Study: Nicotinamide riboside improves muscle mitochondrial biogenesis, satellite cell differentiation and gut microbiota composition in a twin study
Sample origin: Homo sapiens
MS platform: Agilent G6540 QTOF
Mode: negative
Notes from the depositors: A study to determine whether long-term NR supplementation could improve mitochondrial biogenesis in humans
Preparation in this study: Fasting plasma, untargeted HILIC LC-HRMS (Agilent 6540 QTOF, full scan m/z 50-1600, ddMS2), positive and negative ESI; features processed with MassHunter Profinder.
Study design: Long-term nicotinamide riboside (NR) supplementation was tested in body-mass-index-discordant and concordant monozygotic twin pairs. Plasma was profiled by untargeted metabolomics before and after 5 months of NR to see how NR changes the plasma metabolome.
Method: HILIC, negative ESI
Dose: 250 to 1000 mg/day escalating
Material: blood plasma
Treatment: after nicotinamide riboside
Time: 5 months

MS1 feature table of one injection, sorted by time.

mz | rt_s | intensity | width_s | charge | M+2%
242.992 | 229 | 9.9e2 | 5 | - | -
969.008 | 229 | 9.5e2 | 68 | - | -
496.996 | 230 | 1.4e3 | 27 | - | -
405.000 | 230 | 1.3e3 | 4 | - | -
494.994 | 230 | 1.3e3 | 38 | - | -
354.992 | 230 | 1.2e3 | 40 | - | -
332.993 | 230 | 1.1e3 | 17 | - | -
544.998 | 230 | 1.3e3 | 31 | - | -
444.993 | 230 | 1.3e3 | 33 | - | -
330.995 | 230 | 1.3e3 | 19 | - | -
741.004 | 230 | 1.0e3 | 35 | - | -
368.989 | 231 | 1.3e3 | 6 | - | -
366.998 | 231 | 1.3e3 | 9 | - | -
455.002 | 231 | 1.2e3 | 6 | - | -
524.998 | 231 | 9.8e2 | 6 | - | -
583.000 | 232 | 1.4e3 | 12 | - | -
638.997 | 232 | 1.1e3 | 12 | - | -
414.988 | 232 | 1.1e3 | 3 | - | -
617.001 | 232 | 1.1e3 | 10 | - | -
751.009 | 232 | 1.0e3 | 10 | - | -
280.992 | 232 | 1.0e3 | 7 | - | -
548.998 | 232 | 1.6e3 | 59 | - | -
761.002 | 232 | 1.2e3 | 72 | - | -
298.994 | 232 | 1.2e3 | 26 | - | -
1033.992 | 232 | 1.2e3 | 23 | 1 | -
370.997 | 232 | 1.1e3 | 8 | - | -
304.992 | 232 | 1.1e3 | 4 | - | -
416.996 | 233 | 1.5e3 | 24 | - | -
552.996 | 233 | 1.3e3 | 42 | - | -
318.991 | 233 | 1.2e3 | 5 | - | -
226.994 | 233 | 1.5e3 | 40 | - | -
604.998 | 233 | 1.4e3 | 13 | - | -
729.004 | 233 | 1.3e3 | 56 | - | -
698.996 | 233 | 1.2e3 | 15 | - | -
262.993 | 233 | 1.1e3 | 17 | - | -
286.992 | 233 | 1.1e3 | 6 | - | -
474.997 | 233 | 1.1e3 | 6 | - | -
621.001 | 233 | 1.1e3 | 15 | - | -
404.995 | 234 | 1.6e3 | 7 | - | -
352.991 | 234 | 1.3e3 | 15 | - | -
